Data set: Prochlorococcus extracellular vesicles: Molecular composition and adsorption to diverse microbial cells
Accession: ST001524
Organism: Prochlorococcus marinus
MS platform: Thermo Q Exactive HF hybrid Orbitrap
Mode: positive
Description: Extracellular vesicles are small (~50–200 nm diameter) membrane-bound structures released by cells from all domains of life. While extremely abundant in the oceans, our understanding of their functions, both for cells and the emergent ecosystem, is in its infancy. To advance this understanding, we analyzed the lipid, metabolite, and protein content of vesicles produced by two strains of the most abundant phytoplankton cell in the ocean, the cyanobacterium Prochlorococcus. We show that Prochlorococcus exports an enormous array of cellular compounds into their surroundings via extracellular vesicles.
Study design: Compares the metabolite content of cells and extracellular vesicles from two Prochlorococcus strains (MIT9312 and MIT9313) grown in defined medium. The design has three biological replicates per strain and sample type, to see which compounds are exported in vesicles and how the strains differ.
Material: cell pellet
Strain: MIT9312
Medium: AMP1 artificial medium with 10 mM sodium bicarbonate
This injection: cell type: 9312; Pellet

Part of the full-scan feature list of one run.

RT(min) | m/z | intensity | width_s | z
23.81 | 344.228 | 8.2e4 | 8 | -
23.82 | 110.060 | 1.1e5 | 102 | -
23.82 | 91.055 | 7.2e4 | 101 | -
23.84 | 87.092 | 2.9e5 | 4 | -
23.84 | 128.118 | 2.3e5 | 4 | -
23.84 | 96.045 | 2.1e5 | 116 | -
23.84 | 97.040 | 1.7e5 | 113 | -
23.84 | 215.093 | 1.6e5 | 70 | -
23.84 | 180.159 | 1.0e5 | 103 | -
23.84 | 112.062 | 9.4e4 | 48 | -
23.84 | 120.056 | 9.2e4 | 99 | -
23.84 | 84.045 | 7.2e4 | 97 | -
23.85 | 221.987 | 1.7e5 | 88 | -
23.85 | 318.112 | 1.3e5 | 42 | -
23.85 | 216.085 | 6.5e4 | 69 | -
23.85 | 171.088 | 6.4e4 | 92 | -
23.87 | 149.082 | 3.2e5 | 117 | -
23.87 | 100.076 | 2.6e5 | 113 | -
23.88 | 176.093 | 5.0e5 | 108 | -
23.88 | 118.065 | 3.4e5 | 96 | 1
23.88 | 114.067 | 3.4e5 | 117 | -
23.88 | 163.133 | 2.8e5 | 115 | -
23.88 | 231.116 | 2.2e5 | 40 | -
23.88 | 139.087 | 1.4e5 | 107 | -
23.88 | 239.139 | 1.1e5 | 60 | -
23.88 | 239.149 | 9.7e4 | 6 | -
23.88 | 304.922 | 9.0e4 | 68 | -
23.90 | 114.103 | 6.3e5 | 5 | -
23.90 | 123.067 | 4.3e5 | 107 | -
23.90 | 128.082 | 3.3e5 | 117 | -
23.90 | 112.051 | 3.0e5 | 115 | -
23.90 | 111.067 | 2.7e5 | 112 | -
23.90 | 179.093 | 1.6e5 | 112 | -
23.90 | 303.926 | 9.3e4 | 67 | -
23.91 | 126.066 | 6.1e5 | 118 | 1
23.91 | 104.071 | 4.2e5 | 106 | -
23.91 | 95.061 | 3.8e5 | 120 | -
23.91 | 131.082 | 1.3e5 | 105 | -
23.91 | 105.066 | 1.2e5 | 105 | -
23.91 | 106.087 | 1.1e5 | 101 | -
23.91 | 173.082 | 7.5e4 | 98 | -
23.93 | 96.056 | 2.3e5 | 115 | -
23.93 | 89.072 | 1.8e5 | 117 | -
23.93 | 150.103 | 1.1e5 | 102 | -
23.93 | 165.077 | 8.6e4 | 12 | -
23.95 | 166.097 | 2.2e5 | 116 | -
23.95 | 139.073 | 6.7e4 | 72 | -
23.95 | 199.180 | 6.2e4 | 99 | -
23.96 | 134.071 | 1.7e5 | 111 | -
23.96 | 141.077 | 1.3e5 | 105 | -
23.96 | 195.121 | 1.1e5 | 105 | -
23.96 | 104.090 | 6.8e4 | 18 | -
23.98 | 302.925 | 2.2e5 | 81 | -
23.98 | 270.279 | 1.9e5 | 102 | -
23.98 | 137.071 | 1.1e5 | 103 | -
23.98 | 91.051 | 9.5e4 | 98 | -
23.98 | 181.170 | 8.5e4 | 100 | -
23.99 | 113.071 | 6.3e5 | 120 | -
23.99 | 115.557 | 1.0e5 | 102 | -
23.99 | 179.126 | 7.0e4 | 98 | -
24.01 | 114.103 | 1.9e5 | 5 | -
24.01 | 108.081 | 6.2e4 | 96 | -
24.03 | 141.066 | 2.0e5 | 120 | -
24.03 | 166.046 | 1.2e5 | 101 | -
24.03 | 182.092 | 9.6e4 | 102 | -
24.04 | 171.149 | 3.8e5 | 113 | -
24.04 | 111.075 | 1.0e5 | 102 | -
24.04 | 141.085 | 9.4e4 | 74 | -
24.04 | 345.916 | 6.0e4 | 54 | -
24.06 | 94.066 | 2.0e5 | 71 | -
24.06 | 168.062 | 6.6e4 | 92 | -
24.07 | 156.077 | 2.0e5 | 115 | -
24.07 | 133.076 | 1.6e5 | 108 | -
24.07 | 261.946 | 1.2e5 | 88 | -
24.07 | 158.154 | 1.1e5 | 104 | -
24.09 | 223.116 | 3.1e5 | 115 | -
24.09 | 102.092 | 8.2e4 | 101 | -
24.09 | 266.223 | 8.2e4 | 96 | -
24.10 | 136.062 | 5.7e5 | 111 | -
24.10 | 250.988 | 1.8e5 | 97 | -
24.10 | 115.051 | 1.3e5 | 107 | -
24.10 | 124.051 | 8.5e4 | 99 | -
24.10 | 195.088 | 6.2e4 | 98 | -
24.12 | 127.098 | 6.2e4 | 98 | -
24.13 | 125.071 | 4.9e5 | 121 | 1
24.17 | 128.118 | 2.4e5 | 4 | -
24.17 | 154.061 | 7.8e4 | 99 | -
24.18 | 236.953 | 3.5e5 | 79 | -
24.18 | 153.077 | 2.2e5 | 111 | -
24.18 | 127.062 | 1.7e5 | 108 | -
24.18 | 99.092 | 1.0e5 | 101 | -
24.18 | 149.023 | 9.0e4 | 93 | -
24.20 | 137.082 | 5.2e5 | 115 | -
24.20 | 100.051 | 4.7e5 | 121 | -
24.20 | 223.987 | 1.9e5 | 88 | -
24.20 | 391.285 | 1.3e5 | 62 | -
24.20 | 210.072 | 1.1e5 | 90 | -
24.20 | 289.958 | 8.7e4 | 90 | -
24.20 | 207.992 | 7.2e4 | 86 | -
24.21 | 152.082 | 3.4e5 | 121 | -
24.21 | 155.081 | 9.5e4 | 102 | -
24.21 | 90.056 | 8.2e4 | 102 | -
24.21 | 87.067 | 6.6e4 | 96 | -
24.21 | 102.055 | 5.8e4 | 96 | -
24.23 | 86.072 | 2.4e5 | 114 | -
24.23 | 86.061 | 2.2e5 | 117 | -
24.23 | 143.082 | 1.4e5 | 109 | -
24.24 | 109.076 | 1.9e5 | 111 | -
24.26 | 143.011 | 1.1e5 | 92 | -
24.28 | 127.050 | 1.4e5 | 104 | -
24.29 | 223.021 | 2.1e5 | 86 | -
24.29 | 104.090 | 6.1e4 | 19 | -
24.31 | 238.951 | 1.4e5 | 76 | -
24.31 | 222.058 | 9.7e4 | 83 | -
24.32 | 195.974 | 1.7e5 | 89 | -
24.32 | 150.066 | 9.5e4 | 103 | -
24.34 | 130.086 | 3.1e5 | 115 | -
24.34 | 125.045 | 1.1e5 | 95 | -
24.34 | 161.082 | 1.0e5 | 105 | -
24.35 | 166.071 | 3.8e5 | 93 | -
24.35 | 155.982 | 1.3e5 | 75 | -
24.35 | 303.959 | 1.3e5 | 76 | -
24.37 | 221.023 | 7.0e5 | 88 | 1
24.37 | 171.113 | 5.1e5 | 107 | -
24.37 | 319.937 | 9.9e4 | 79 | -
24.37 | 139.123 | 6.4e4 | 99 | -
24.37 | 209.026 | 6.2e4 | 81 | -
24.37 | 83.015 | 5.7e4 | 89 | -
24.38 | 276.196 | 1.1e5 | 96 | -
24.40 | 88.113 | 6.5e4 | 99 | -
24.43 | 267.976 | 1.6e5 | 84 | -
24.43 | 237.954 | 1.4e5 | 77 | -
24.43 | 140.067 | 1.2e5 | 91 | -
24.43 | 126.041 | 9.8e4 | 89 | -
24.43 | 183.073 | 7.5e4 | 66 | -
24.45 | 237.001 | 2.0e5 | 85 | -
24.45 | 124.038 | 9.0e4 | 97 | -
24.45 | 586.904 | 7.2e4 | 62 | -
24.46 | 143.048 | 4.0e5 | 95 | -
24.48 | 138.027 | 1.3e5 | 92 | -
24.51 | 140.021 | 2.5e5 | 92 | -
24.52 | 146.980 | 1.3e5 | 103 | -
24.52 | 228.069 | 8.1e4 | 97 | -
24.54 | 116.082 | 2.1e5 | 110 | -
24.54 | 148.087 | 1.6e5 | 109 | -
24.54 | 158.092 | 1.0e5 | 101 | -
24.54 | 198.185 | 7.4e4 | 95 | -
24.56 | 87.092 | 5.1e5 | 5 | -
24.56 | 128.118 | 4.3e5 | 5 | -
24.56 | 126.103 | 3.4e5 | 105 | -
24.56 | 131.118 | 1.6e5 | 107 | -
24.56 | 130.061 | 1.5e5 | 105 | -
24.56 | 98.061 | 1.2e5 | 107 | -
24.56 | 130.098 | 1.2e5 | 101 | -
24.56 | 153.113 | 8.0e4 | 70 | -
24.57 | 167.048 | 8.2e4 | 82 | -
24.59 | 165.051 | 4.3e5 | 95 | -
24.59 | 144.077 | 2.7e5 | 115 | -
24.59 | 117.066 | 2.6e5 | 115 | -
24.60 | 150.051 | 1.4e5 | 94 | -
24.60 | 202.109 | 1.1e5 | 102 | -
24.60 | 85.040 | 1.1e5 | 102 | -
24.60 | 100.040 | 7.8e4 | 99 | -
24.60 | 167.062 | 7.0e4 | 92 | -
24.62 | 179.997 | 8.3e4 | 82 | -
24.62 | 116.071 | 8.2e4 | 103 | -
24.62 | 213.098 | 7.8e4 | 99 | -
24.63 | 142.111 | 1.9e5 | 111 | -
24.63 | 270.011 | 8.7e4 | 65 | -
24.63 | 181.052 | 6.9e4 | 92 | -
24.65 | 144.982 | 2.6e5 | 108 | -
24.65 | 123.055 | 2.0e5 | 110 | -
24.65 | 169.046 | 1.8e5 | 93 | -
24.65 | 101.035 | 1.2e5 | 103 | -
24.65 | 328.978 | 8.2e4 | 56 | -
24.65 | 128.071 | 7.3e4 | 98 | -
24.67 | 151.098 | 2.2e5 | 114 | -
24.67 | 148.097 | 9.6e4 | 100 | -
24.67 | 112.062 | 6.2e4 | 15 | -
24.68 | 97.992 | 5.2e5 | 94 | -
24.68 | 108.056 | 2.0e5 | 116 | -
24.68 | 84.012 | 6.6e4 | 92 | -
24.70 | 138.066 | 3.7e5 | 121 | -
24.70 | 206.077 | 2.3e5 | 92 | -
24.70 | 99.069 | 6.7e4 | 68 | -
24.71 | 153.033 | 3.2e5 | 95 | -
24.73 | 100.113 | 5.9e5 | 113 | 1
24.73 | 87.092 | 3.1e5 | 4 | -
24.73 | 128.118 | 2.7e5 | 4 | -
24.73 | 152.039 | 9.6e4 | 93 | -
24.74 | 157.028 | 1.9e5 | 91 | -
24.74 | 394.007 | 8.9e4 | 46 | -
24.76 | 239.985 | 2.9e5 | 68 | -
24.76 | 253.965 | 2.6e5 | 68 | -
24.76 | 129.077 | 2.3e5 | 104 | -
24.76 | 193.057 | 1.8e5 | 91 | -
24.76 | 135.067 | 1.4e5 | 106 | -
24.76 | 338.342 | 1.3e5 | 88 | -
24.76 | 255.963 | 8.1e4 | 64 | -
24.76 | 150.077 | 7.4e4 | 99 | -
